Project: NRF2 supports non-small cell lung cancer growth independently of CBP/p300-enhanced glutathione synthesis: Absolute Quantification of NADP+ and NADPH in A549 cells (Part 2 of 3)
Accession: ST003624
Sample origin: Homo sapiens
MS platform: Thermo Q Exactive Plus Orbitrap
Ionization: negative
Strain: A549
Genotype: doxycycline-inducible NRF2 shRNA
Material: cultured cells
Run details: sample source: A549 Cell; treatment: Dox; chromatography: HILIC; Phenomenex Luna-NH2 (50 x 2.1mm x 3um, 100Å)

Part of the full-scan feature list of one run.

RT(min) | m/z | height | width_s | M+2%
3.53 | 352.890 | 6.0e5 | 9 | -
3.53 | 434.814 | 2.0e5 | 10 | -
3.53 | 454.813 | 1.7e5 | 9 | -
3.53 | 256.910 | 1.5e5 | 10 | -
3.53 | 298.866 | 1.1e5 | 9 | -
3.54 | 82.954 | 1.9e6 | 3 | -
3.54 | 296.870 | 1.8e6 | 10 | -
3.54 | 141.012 | 2.5e5 | 4 | -
3.54 | 218.892 | 9.2e4 | 9 | -
3.54 | 272.915 | 7.3e4 | 12 | -
3.54 | 374.847 | 8.2e5 | 10 | -
3.54 | 84.951 | 6.5e5 | 2 | -
3.54 | 61.989 | 4.9e5 | 4 | -
3.54 | 392.858 | 4.0e5 | 10 | -
3.54 | 336.962 | 3.7e5 | 15 | -
3.54 | 272.924 | 3.2e5 | 3 | -
3.54 | 332.891 | 3.1e5 | 8 | -
3.54 | 315.880 | 2.1e5 | 10 | -
3.54 | 297.869 | 1.7e5 | 10 | -
3.54 | 470.835 | 1.1e5 | 10 | -
3.54 | 255.114 | 1.0e5 | 3 | -
3.54 | 452.824 | 9.9e4 | 9 | -
3.54 | 228.921 | 8.6e4 | 2 | -
3.54 | 512.792 | 7.0e4 | 9 | -
3.55 | 350.901 | 2.4e5 | 3 | -
3.55 | 410.868 | 1.9e5 | 4 | -
3.55 | 274.873 | 7.7e5 | 3 | -
3.55 | 156.937 | 4.9e5 | 7 | -
3.55 | 256.862 | 1.2e5 | 3 | -
3.55 | 284.948 | 8.8e4 | 2 | -
3.56 | 330.902 | 1.8e6 | 2 | 8
3.56 | 276.941 | 1.2e6 | 15 | -
3.56 | 84.951 | 1.0e6 | 2 | -
3.56 | 348.913 | 9.7e5 | 2 | -
3.56 | 235.913 | 9.5e5 | 2 | 4
3.56 | 390.869 | 7.4e5 | 2 | -
3.56 | 372.858 | 6.0e5 | 2 | -
3.56 | 408.879 | 5.3e5 | 2 | -
3.56 | 253.924 | 4.6e5 | 2 | -
3.56 | 270.935 | 4.4e5 | 2 | -
3.56 | 426.890 | 3.6e5 | 2 | -
3.56 | 295.880 | 3.4e5 | 2 | -
3.56 | 254.921 | 3.4e5 | 2 | -
3.56 | 313.891 | 3.3e5 | 2 | -
3.56 | 352.851 | 3.0e5 | 4 | -
3.56 | 486.857 | 2.2e5 | 2 | -
3.56 | 468.846 | 1.5e5 | 2 | -
3.56 | 216.903 | 1.3e5 | 2 | -
3.56 | 275.872 | 1.3e5 | 3 | -
3.56 | 504.868 | 1.3e5 | 2 | -
3.56 | 412.873 | 9.4e4 | 4 | -
3.56 | 88.988 | 9.4e4 | 3 | -
3.56 | 174.940 | 6.9e4 | 4 | -
3.56 | 419.089 | 6.8e4 | 4 | -
3.56 | 133.015 | 6.5e5 | 3 | -
3.56 | 314.888 | 1.4e5 | 1 | -
3.56 | 216.989 | 8.6e4 | 9 | -
3.56 | 216.982 | 8.3e4 | 3 | -
3.56 | 564.834 | 7.5e4 | 2 | -
3.57 | 101.025 | 1.1e6 | 2 | -
3.57 | 155.947 | 7.3e5 | 1 | -
3.57 | 306.077 | 4.1e5 | 3 | -
3.57 | 195.051 | 3.1e5 | 2 | -
3.57 | 179.056 | 1.4e5 | 3 | -
3.57 | 396.957 | 7.4e4 | 2 | -
3.57 | 99.926 | 2.9e5 | 2 | -
3.57 | 352.927 | 2.5e5 | 15 | -
3.57 | 147.030 | 1.9e5 | 3 | -
3.57 | 161.046 | 8.9e4 | 3 | -
3.58 | 208.935 | 4.1e5 | 4 | -
3.58 | 358.944 | 2.2e5 | 10 | -
3.58 | 210.932 | 1.7e5 | 2 | -
3.58 | 286.912 | 1.2e5 | 3 | -
3.59 | 94.981 | 9.7e5 | 4 | -
3.59 | 175.043 | 6.7e5 | 3 | -
3.59 | 73.030 | 4.4e5 | 10 | -
3.59 | 96.976 | 1.8e5 | 5 | -
3.59 | 188.972 | 9.6e4 | 40 | -
3.59 | 235.953 | 7.2e4 | 14 | -
3.59 | 418.882 | 7.0e4 | 6 | -
3.59 | 142.021 | 1.6e6 | 8 | -
3.59 | 61.989 | 1.6e6 | 11 | -
3.59 | 76.970 | 2.8e5 | 1 | -
3.59 | 282.958 | 1.4e5 | 16 | -
3.59 | 434.930 | 1.1e5 | 9 | -
3.59 | 61.021 | 7.6e4 | 2 | -
3.60 | 84.951 | 5.8e5 | 2 | -
3.61 | 132.982 | 5.0e5 | 3 | -
3.61 | 187.010 | 8.6e4 | 15 | -
3.61 | 516.934 | 7.5e4 | 9 | -
3.61 | 359.015 | 6.9e4 | 9 | -
3.61 | 175.043 | 7.3e5 | 1 | -
3.61 | 440.948 | 1.1e5 | 15 | -
3.62 | 155.947 | 1.3e6 | 4 | -
3.62 | 141.012 | 3.0e5 | 9 | -
3.62 | 96.976 | 1.7e5 | 2 | -
3.63 | 94.981 | 1.1e6 | 5 | -
3.63 | 76.970 | 3.3e5 | 2 | -
3.64 | 132.982 | 5.5e5 | 4 | -
3.64 | 165.020 | 4.5e5 | 8 | -
